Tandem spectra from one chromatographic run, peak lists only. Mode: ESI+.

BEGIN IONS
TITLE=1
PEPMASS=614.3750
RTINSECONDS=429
104.1069 917
105.1018 134
157.0124 131
176.1115 149
184.0784 739
185.0784 158
238.9707 137
252.1488 205
263.1306 129
277.1820 178
288.9711 164
297.2402 146
311.1899 166
321.1796 152
338.9048 158
425.1935 129
461.8721 131
475.9553 166
487.3171 999
488.3167 134
489.3108 129
507.2945 155
510.2932 143
517.3215 196
519.0792 129
544.3550 169
546.3820 631
547.3937 248
547.5254 152
549.3964 161
553.3338 131
557.3151 131
578.3038 181
611.3028 134
612.2556 330
612.3404 155
END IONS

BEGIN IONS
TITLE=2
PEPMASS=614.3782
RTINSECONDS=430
104.1067 824
184.0715 367
190.9260 172
200.9569 175
236.1426 143
267.8065 134
281.1391 128
289.9803 134
308.1396 157
321.1940 143
355.3214 166
356.3225 186
361.2304 140
363.2969 134
387.2468 186
401.2466 134
425.1486 146
465.2637 285
466.2752 140
479.0823 128
485.2990 143
487.3177 711
487.4066 154
488.3276 271
488.4363 166
489.3187 181
546.2783 169
546.3896 999
547.4012 437
557.2076 146
558.4156 157
567.2968 175
597.3969 143
611.3057 417
612.2483 163
612.3154 300
END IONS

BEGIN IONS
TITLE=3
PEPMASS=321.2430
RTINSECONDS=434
104.1018 478
104.1100 297
104.1138 673
113.9946 427
118.9169 275
130.0248 261
131.0025 333
131.1004 166
133.1019 398
134.0081 528
135.9225 463
136.9290 319
146.9523 420
147.1164 268
148.0375 456
149.0660 123
162.9455 652
177.1274 369
182.9056 340
184.0750 999
185.0841 463
192.9639 514
210.9557 116
211.9744 217
214.1706 398
222.0116 384
230.9967 275
236.9755 152
239.1649 297
239.7532 130
240.0306 195
254.9976 500
281.1695 514
296.0582 297
319.1646 442
319.1966 268
END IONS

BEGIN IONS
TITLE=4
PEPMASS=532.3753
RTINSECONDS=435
104.1040 137
107.0842 110
120.9635 97
125.0022 83
146.9861 103
148.9299 108
175.0306 87
176.9924 112
184.0701 89
194.9956 101
197.1218 99
236.1494 120
253.1393 95
262.9338 132
282.1782 118
306.3052 97
319.2321 95
333.1995 83
369.3406 89
386.8714 99
455.2887 118
466.2887 87
471.7841 91
473.2994 999
473.3779 93
474.3063 269
475.3223 124
487.3187 161
489.2931 215
490.1538 91
490.2816 103
492.3814 101
525.0369 81
529.3497 147
530.1888 126
530.4409 89
END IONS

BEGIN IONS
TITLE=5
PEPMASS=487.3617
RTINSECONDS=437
104.1045 86
105.1100 108
110.1058 67
185.0163 103
198.0841 93
200.9486 57
210.8139 114
226.9478 83
239.1371 86
240.9007 64
244.0493 83
253.1360 75
272.0015 47
273.0726 64
275.1682 78
278.9113 57
300.9232 46
302.8561 65
315.1948 85
336.8822 62
349.1744 65
353.1649 67
357.2458 88
362.8383 59
364.9834 95
367.1995 46
369.2694 85
373.1844 73
391.2285 95
397.3894 73
419.3174 47
432.2155 49
484.3373 83
485.3057 55
485.4197 73
487.3620 999
END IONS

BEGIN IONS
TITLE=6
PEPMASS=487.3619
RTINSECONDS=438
110.1036 171
126.0925 60
147.1186 57
158.9686 135
167.1048 130
184.0672 152
200.9668 192
210.0515 92
217.1982 133
220.9361 152
240.0949 87
264.9059 79
266.0960 119
271.1911 141
273.2236 133
282.8701 111
283.9121 133
288.8900 100
304.9478 81
306.1759 152
311.3093 168
326.0522 133
359.2493 114
360.2270 157
362.2397 116
367.1938 111
368.1913 108
401.2226 84
416.2214 92
419.1988 130
425.1689 76
428.9980 62
450.3159 119
457.2942 125
485.5639 106
487.3609 999
END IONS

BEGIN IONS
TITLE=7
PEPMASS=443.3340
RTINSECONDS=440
108.1328 106
128.9534 138
162.0472 72
169.0011 110
175.1094 48
175.9241 84
176.0667 68
193.0825 114
194.9370 82
204.8975 70
236.9231 98
253.2150 44
261.1458 78
271.0896 96
291.1642 112
309.1606 82
311.0741 92
315.6646 122
315.9617 68
329.1031 126
339.3228 90
341.1913 120
349.2299 72
367.1534 96
370.8579 92
383.2819 86
386.7691 38
430.3677 46
443.3344 999
END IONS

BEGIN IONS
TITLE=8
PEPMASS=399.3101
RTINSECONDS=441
90.9739 57
105.0692 78
107.0820 121
109.0994 98
128.0646 90
135.0028 125
161.0255 94
186.0762 76
186.1007 123
189.0088 65
193.0246 94
194.9375 102
220.2181 68
226.9042 104
235.1529 145
241.0366 108
249.0302 47
253.1044 131
255.0966 65
267.1882 74
282.1813 86
287.1171 78
295.9997 98
300.1883 102
303.1263 86
303.1644 106
327.0594 74
328.7171 63
330.1223 86
332.0596 45
355.0636 76
356.2571 72
367.2147 59
379.1207 90
395.8199 55
399.3082 999
END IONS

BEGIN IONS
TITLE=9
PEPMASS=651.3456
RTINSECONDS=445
104.1059 157
155.0140 196
158.9713 169
176.9896 175
184.0717 208
226.9552 133
261.0303 136
265.0081 261
283.0224 999
283.1819 133
299.0515 148
303.1575 178
308.8985 136
311.2438 193
313.3003 130
317.9106 130
340.1300 157
345.2177 136
357.0670 142
359.2120 160
369.3359 436
373.3536 148
423.2265 213
455.2415 154
455.3179 169
472.3044 285
481.8702 130
489.3080 133
490.2990 130
513.3103 130
587.3322 130
624.4205 178
633.3340 175
648.4535 154
649.4409 145
651.3539 741
END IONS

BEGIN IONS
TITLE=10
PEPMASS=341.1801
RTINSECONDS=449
93.0723 98
105.0026 277
107.0889 104
110.9718 99
119.0187 101
129.9958 98
131.0817 99
134.1069 109
145.0406 104
147.0486 98
161.0960 109
166.0322 99
170.0245 101
171.0310 223
173.1319 116
178.0793 104
183.0322 233
191.0387 112
191.0773 106
192.0634 101
193.0603 108
199.0665 103
200.0691 101
233.0869 158
233.1519 114
239.0999 99
241.0721 142
247.1002 114
251.0962 114
263.0919 134
265.0938 112
271.1026 106
285.1121 228
289.1707 101
339.1635 103
341.1791 999
END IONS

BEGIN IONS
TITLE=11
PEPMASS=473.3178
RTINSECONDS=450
93.0703 78
109.0972 65
117.0705 76
119.0817 165
133.1063 66
135.0813 66
159.1157 69
161.1288 94
167.1022 75
169.0424 76
173.1342 64
175.1172 79
175.1485 66
179.1032 65
180.0954 68
193.1355 86
195.0036 90
195.1398 85
197.0432 69
201.1374 69
211.0593 71
221.1521 73
247.1710 74
249.1022 70
297.1167 71
303.2257 129
341.1790 999
342.1772 240
343.1863 100
346.1571 70
347.1865 125
359.1885 94
360.1854 93
417.2899 90
470.2888 71
471.3349 103
END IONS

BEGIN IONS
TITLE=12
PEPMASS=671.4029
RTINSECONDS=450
105.0691 54
107.0861 63
133.0994 72
170.1127 70
181.1224 54
187.1526 95
193.1239 62
203.1492 56
219.2031 54
255.2108 59
267.2075 56
283.2016 52
286.2407 75
303.2313 103
304.2254 61
310.9266 53
341.1728 60
347.1942 999
348.1940 494
349.2001 75
355.2320 69
369.1696 67
370.2563 53
371.2143 56
385.2246 51
405.3230 58
492.1245 55
493.2951 78
525.2914 73
539.3139 52
542.3222 52
547.3392 53
579.3524 56
649.3988 87
649.4338 70
668.3675 55
END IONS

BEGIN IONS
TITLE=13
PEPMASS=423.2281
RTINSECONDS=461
98.9809 149
124.9377 104
149.0246 116
151.0284 147
155.0116 137
198.0729 111
199.1443 144
220.9207 46
220.9422 101
233.1066 119
329.2225 116
343.1833 81
351.2078 152
354.6812 81
373.2267 83
373.3036 106
382.2193 157
385.1977 73
405.3035 51
406.1653 76
421.2595 111
423.2253 999
END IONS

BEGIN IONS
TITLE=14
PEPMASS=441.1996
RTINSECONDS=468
147.1187 200
148.0035 53
151.0503 170
168.9330 153
176.9869 137
198.9926 183
216.9813 120
229.1702 176
244.0212 140
262.1246 213
270.2123 137
280.0757 156
282.8302 183
321.2120 133
339.2203 140
351.2152 153
373.2124 999
373.8150 57
374.2152 230
375.2251 63
397.1870 140
398.0918 173
424.2342 53
425.1939 120
439.2068 53
439.3278 97
END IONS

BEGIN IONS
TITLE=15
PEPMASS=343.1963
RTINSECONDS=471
91.0576 454
105.0032 999
105.0670 831
107.0984 412
111.9840 419
117.0683 405
119.0186 818
121.1033 412
131.0136 740
131.0857 559
133.1016 650
134.1046 426
144.0067 426
145.0274 489
148.0094 468
159.1217 713
161.1344 489
166.0269 447
167.0378 447
172.1303 468
173.0663 454
183.0683 776
193.0516 594
195.0285 447
199.1105 398
201.0499 426
211.0684 405
212.0724 440
221.0672 461
223.0579 447
227.0298 412
227.1258 447
235.1465 461
245.1250 405
251.0975 447
326.2049 454
END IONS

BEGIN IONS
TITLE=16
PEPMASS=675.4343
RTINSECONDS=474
95.0835 55
133.1014 56
135.1134 61
159.0185 53
162.1406 54
176.1164 48
181.1007 61
194.1260 53
207.1394 55
207.2168 57
223.1628 73
231.0776 54
244.0765 50
249.1771 49
299.2399 50
306.2554 49
326.9109 49
327.2216 52
343.1822 57
347.2497 62
349.2102 999
350.2095 286
351.2329 51
352.2145 58
369.2224 55
371.1660 48
373.1943 50
373.2195 65
373.2755 73
375.1504 58
461.2982 53
507.3742 58
576.8774 51
610.3160 48
653.4546 115
654.4529 76
END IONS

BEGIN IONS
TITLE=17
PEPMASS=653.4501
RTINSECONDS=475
104.1084 90
164.9149 76
173.0847 94
174.9550 156
189.0167 94
200.9539 112
226.9471 92
237.1619 112
246.9488 86
301.2819 82
325.2095 200
338.2346 76
338.8571 96
343.1827 110
349.2109 999
350.2198 302
353.6656 94
371.3522 80
373.2953 80
379.9149 112
420.9161 118
431.2224 106
468.4002 90
506.3399 88
516.7692 90
527.3515 82
542.8876 96
570.8427 80
583.1378 80
588.4025 110
624.3698 80
635.3179 100
636.3347 96
650.9330 108
651.3138 78
651.3956 76
END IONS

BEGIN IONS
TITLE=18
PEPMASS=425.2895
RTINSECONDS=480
123.0783 137
169.0271 103
183.0805 113
189.0234 174
220.9431 274
255.0014 100
263.2569 161
301.1399 153
301.2445 45
301.8458 45
315.1172 119
325.3271 105
366.2472 169
369.2084 105
369.3002 137
373.2768 90
381.2202 84
382.3167 87
387.2199 134
393.2309 261
423.2256 108
425.2877 999
END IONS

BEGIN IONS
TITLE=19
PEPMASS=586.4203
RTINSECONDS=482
104.1064 467
109.9681 151
158.9639 122
177.0136 141
226.9469 243
271.1686 151
278.8849 171
293.1887 145
314.2135 197
343.1909 177
367.8866 174
369.3041 194
371.1805 187
406.9080 200
409.3645 151
410.6984 155
439.3199 214
449.2449 155
475.2270 131
483.3264 131
485.1964 204
516.3497 227
520.2743 115
527.2007 128
527.2693 135
527.3439 999
528.3430 463
528.6686 138
533.2728 171
536.2366 148
537.9339 108
566.4020 155
584.3701 138
584.4055 171
584.8802 302
586.4186 516
END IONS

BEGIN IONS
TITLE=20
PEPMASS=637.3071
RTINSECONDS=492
104.1022 180
153.0451 169
158.9685 134
189.1698 120
200.9622 198
210.1637 180
219.1055 184
231.1019 141
270.9875 155
282.8831 124
322.7039 155
337.0202 145
351.1920 145
363.2181 342
363.9321 162
364.2257 219
393.0811 491
394.0836 222
398.8974 173
406.3328 145
411.1005 258
422.8652 134
430.8997 159
431.2303 166
489.2363 145
525.1818 145
526.1847 357
532.9586 162
547.4595 198
564.1858 152
581.2463 999
582.2467 434
583.2672 328
591.2681 148
634.3645 134
634.4999 141
END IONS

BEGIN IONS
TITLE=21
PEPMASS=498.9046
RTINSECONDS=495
90.9782 183
104.1108 202
141.1839 153
158.9639 236
226.9493 999
227.9521 169
235.1198 136
238.9252 93
294.9413 216
327.2077 103
351.2234 176
362.9186 163
363.2182 139
365.2954 239
365.3225 113
372.1478 176
398.8991 163
421.2725 100
428.3194 106
432.1791 103
438.2323 129
455.2508 169
459.0634 110
459.2852 100
482.3605 93
489.0668 96
496.2404 96
496.3361 226
496.4532 159
497.3094 249
497.3937 232
END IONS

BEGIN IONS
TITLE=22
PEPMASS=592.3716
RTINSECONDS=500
124.9378 148
158.9665 142
167.9774 470
185.9951 118
200.9545 164
216.9494 110
236.9236 150
238.9220 150
290.9170 137
293.9323 121
295.1892 99
300.9098 140
313.2091 113
322.0441 126
325.0296 107
327.2255 107
331.2229 140
379.2569 107
388.0431 107
434.1671 110
437.2411 102
449.4053 121
450.2790 124
461.3002 115
464.2672 145
473.3376 97
515.1749 129
517.3861 177
530.9227 164
531.3217 510
532.3176 475
532.3629 118
545.2520 129
589.4860 113
590.4539 140
592.3707 999
END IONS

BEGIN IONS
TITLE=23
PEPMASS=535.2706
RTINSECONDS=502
107.0881 47
107.9652 45
126.0322 42
128.9512 47
164.0446 44
186.0435 37
193.0880 58
226.9580 42
251.1291 47
262.9276 43
304.9062 34
313.1555 37
328.2335 49
354.1975 39
370.0803 38
402.8268 35
417.3184 35
433.2335 35
435.2435 43
473.2970 63
474.3092 37
475.2999 44
476.2593 43
489.2546 41
507.2318 65
507.2792 84
509.2822 36
514.3962 114
515.2189 38
515.2514 105
515.4041 131
515.4742 39
517.2582 52
523.2319 43
533.2455 117
535.2686 999
END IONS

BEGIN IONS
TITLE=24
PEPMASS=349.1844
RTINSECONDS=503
119.0839 135
121.1012 85
130.9977 132
141.0251 190
167.0893 120
176.1485 97
177.0927 190
179.1405 193
194.0737 141
199.8834 59
265.1101 111
292.1498 117
349.1834 999
END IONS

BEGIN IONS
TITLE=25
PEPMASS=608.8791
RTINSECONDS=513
177.1645 106
200.9525 999
201.9514 136
226.9519 121
242.1287 167
249.1277 128
250.9403 59
253.1108 145
267.0875 79
297.2338 95
304.9066 103
315.2232 84
333.2104 68
336.9297 90
340.2660 44
349.3345 86
403.2788 92
419.2280 68
420.4309 101
423.3963 154
424.3821 68
463.2082 99
485.0955 53
523.1644 77
549.3486 88
551.1085 97
588.4423 117
607.1559 44
END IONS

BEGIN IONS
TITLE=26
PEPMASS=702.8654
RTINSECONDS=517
104.1104 121
158.9688 119
226.9536 999
227.1498 57
227.9563 143
228.9621 92
271.0632 112
291.1335 70
294.9344 97
325.2045 66
335.1817 123
339.1100 101
359.2454 125
362.9295 204
363.9306 112
364.7129 79
424.8816 77
425.0251 86
428.8907 64
430.9058 224
447.8907 75
454.8799 123
465.2269 68
496.3762 103
532.0315 59
543.2818 81
544.2657 75
558.3071 77
578.4185 70
634.5056 110
635.3430 72
636.3239 114
699.4158 83
700.3124 92
700.4688 61
701.3645 103
END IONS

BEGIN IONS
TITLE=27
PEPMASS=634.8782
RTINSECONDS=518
133.1040 138
158.9609 219
175.1489 87
178.1351 121
184.0726 123
187.1391 128
200.9456 94
226.9520 999
231.2082 108
238.9430 102
243.9340 91
275.1680 117
282.1410 117
292.8442 94
294.9459 102
296.1639 100
316.1386 98
332.1646 91
336.9696 106
362.9228 191
375.3670 142
399.2360 128
430.8509 113
431.2517 96
449.3952 389
461.3719 91
462.3899 89
494.8922 96
509.3272 87
518.3134 108
530.3485 128
533.3317 96
541.3727 104
549.3411 142
567.1688 117
575.3069 136
END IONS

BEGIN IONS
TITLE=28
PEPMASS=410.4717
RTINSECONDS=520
145.0932 92
147.1163 72
171.1137 78
171.1319 51
173.0744 112
186.2249 102
191.1489 76
211.0740 57
214.2570 131
227.0421 94
230.9209 72
232.0322 90
242.2900 69
259.1558 98
275.0460 94
277.1690 78
281.0958 90
299.1994 82
304.1771 74
341.2466 110
342.2437 110
349.1594 78
370.2682 98
391.2756 92
408.1772 72
410.4705 999
END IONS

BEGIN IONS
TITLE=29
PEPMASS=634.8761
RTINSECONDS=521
106.0465 126
120.9677 98
155.0116 132
158.9638 168
177.1590 74
211.1317 136
226.9527 999
236.9200 90
277.1821 96
277.2517 98
289.1607 102
291.2355 144
294.2080 120
294.9352 161
337.0902 78
349.2150 86
362.9376 114
375.3633 76
405.9885 112
408.0000 100
431.3839 68
449.3985 122
450.3921 94
453.0950 160
459.2541 68
462.4070 136
532.3119 102
545.4088 90
550.3466 114
550.9910 84
551.3378 98
570.8289 86
573.3946 80
632.3271 70
632.8277 98
633.3384 68
END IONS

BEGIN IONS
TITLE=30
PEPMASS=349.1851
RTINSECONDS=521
146.0704 586
202.0643 655
237.1069 913
304.1977 706
347.2281 775
347.2615 999
END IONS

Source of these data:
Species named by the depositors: Scleractinia
MS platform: maXis
Preparation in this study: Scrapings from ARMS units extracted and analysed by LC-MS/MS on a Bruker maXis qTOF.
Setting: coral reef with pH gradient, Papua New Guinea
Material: ARMS unit scrapings
Method: maXis qTOF LC-MS
Project: Papua New Guinea pH gradient ARMS
